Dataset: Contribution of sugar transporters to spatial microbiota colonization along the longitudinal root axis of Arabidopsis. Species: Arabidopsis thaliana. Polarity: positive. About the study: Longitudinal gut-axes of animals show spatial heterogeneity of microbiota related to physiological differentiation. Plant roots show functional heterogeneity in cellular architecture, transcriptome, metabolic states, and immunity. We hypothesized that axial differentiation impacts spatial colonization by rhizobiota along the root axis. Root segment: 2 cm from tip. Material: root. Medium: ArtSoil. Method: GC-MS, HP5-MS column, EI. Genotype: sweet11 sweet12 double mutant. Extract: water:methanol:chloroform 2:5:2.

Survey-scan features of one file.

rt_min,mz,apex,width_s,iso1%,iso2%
23.92,84.1,3.5e3,3,-,-
23.92,167.1,2.9e3,3,-,-
23.92,242.1,2.6e3,2,-,-
23.92,222.1,2.6e3,3,-,-
23.92,117.1,1.6e4,2,-,-
23.92,261.2,1.2e4,2,25,10
23.92,125.1,1.1e4,2,-,-
23.92,106.1,1.1e4,2,-,-
23.92,99.1,9.8e3,2,-,-
23.92,227.1,8.2e3,2,-,-
23.92,136.1,7.7e3,2,-,-
23.92,128.1,5.0e3,2,-,-
23.92,182.1,3.9e3,2,-,-
23.92,168.0,3.0e3,2,-,-
23.92,61.0,2.6e3,3,-,-
23.92,180.1,2.4e3,3,-,-
23.92,225.1,2.0e3,3,-,-
23.92,177.1,1.8e4,2,-,-
23.92,215.2,1.8e4,2,-,-
23.92,67.1,1.7e4,2,-,-
23.92,157.1,1.6e4,2,-,-
23.92,137.1,1.5e4,2,-,-
23.92,199.1,1.4e4,2,-,-
23.92,329.3,1.4e4,2,34,-
23.92,355.3,1.4e4,3,-,-
23.92,132.1,1.3e4,2,-,-
23.92,171.1,1.2e4,2,-,-
23.92,162.1,1.2e4,2,-,-
23.92,144.1,1.1e4,2,-,-
23.92,259.2,1.1e4,2,27,-
23.92,245.2,1.1e4,2,26,-
23.92,174.1,9.8e3,2,-,-
23.92,169.1,8.2e3,2,-,-
23.92,274.2,8.1e3,2,-,-
23.92,94.1,8.0e3,2,-,-
23.92,287.2,7.9e3,2,-,-
23.92,115.0,7.9e3,3,-,-
23.92,231.2,7.1e3,2,-,-
23.92,288.3,6.8e3,2,-,-
23.92,110.1,6.6e3,3,-,-
23.92,118.1,6.5e3,2,-,-
23.92,181.1,6.4e3,2,-,-
23.92,205.1,6.3e3,3,-,-
23.92,196.1,5.7e3,2,-,-
23.92,204.1,5.7e3,3,-,-
23.92,139.1,5.7e3,2,-,-
23.92,141.1,5.2e3,2,-,-
23.92,216.1,5.2e3,2,-,-
23.92,183.1,5.1e3,2,-,-
23.92,186.1,4.7e3,2,-,-
23.92,101.0,4.7e3,3,-,-
23.92,142.0,4.4e3,2,-,-
23.92,301.2,4.4e3,2,-,-
23.92,176.1,4.3e3,2,-,-
23.92,289.2,4.2e3,2,-,-
23.92,153.1,4.0e3,2,-,-
23.92,345.2,3.9e3,2,-,-
23.92,188.1,3.8e3,2,-,-
23.92,89.0,3.7e3,3,-,-
23.92,339.3,3.4e3,2,-,-
23.92,202.1,3.3e3,2,-,-
23.92,211.1,3.3e3,3,-,-
23.92,239.1,3.3e3,3,-,-
23.92,315.1,3.2e3,3,-,-
23.92,104.1,3.2e3,3,-,-
23.92,138.1,3.1e3,2,-,-
23.92,230.1,2.9e3,2,-,-
23.92,68.1,2.6e3,3,-,-
23.92,170.0,2.6e3,2,-,-
23.92,291.1,2.1e3,2,-,-
23.92,313.1,2.0e3,3,-,-
23.92,184.1,1.9e3,2,-,-
23.92,458.4,1.9e3,2,-,-
23.92,444.3,1.9e3,2,48,-
23.93,175.1,1.8e4,2,-,-
23.93,155.1,1.7e4,2,-,-
23.93,189.1,1.6e4,2,21,-
23.93,303.3,1.5e4,2,28,-
23.93,201.1,1.3e4,2,-,-
23.93,134.1,1.2e4,2,-,-
23.93,185.1,1.1e4,2,-,-
23.93,247.2,1.1e4,2,-,-
23.93,108.1,1.1e4,2,-,-
23.93,122.1,1.1e4,2,-,-
23.93,354.3,1.0e4,2,-,-
23.93,214.1,1.0e4,2,-,-
23.93,151.1,1.0e4,2,19,-
23.93,158.1,1.0e4,2,-,-
23.93,229.2,1.0e4,2,-,-
23.93,187.1,9.7e3,2,-,-
23.93,302.3,8.8e3,2,-,-
23.93,228.2,8.4e3,2,-,-
23.93,283.1,8.4e3,3,-,-
23.93,197.1,8.3e3,2,-,-
23.93,221.1,8.2e3,3,-,-
23.93,368.3,8.0e3,2,35,27
23.93,273.2,7.9e3,2,-,-
23.93,193.0,7.6e3,3,-,-
23.93,172.1,7.4e3,2,-,-
23.93,92.1,6.7e3,2,-,-
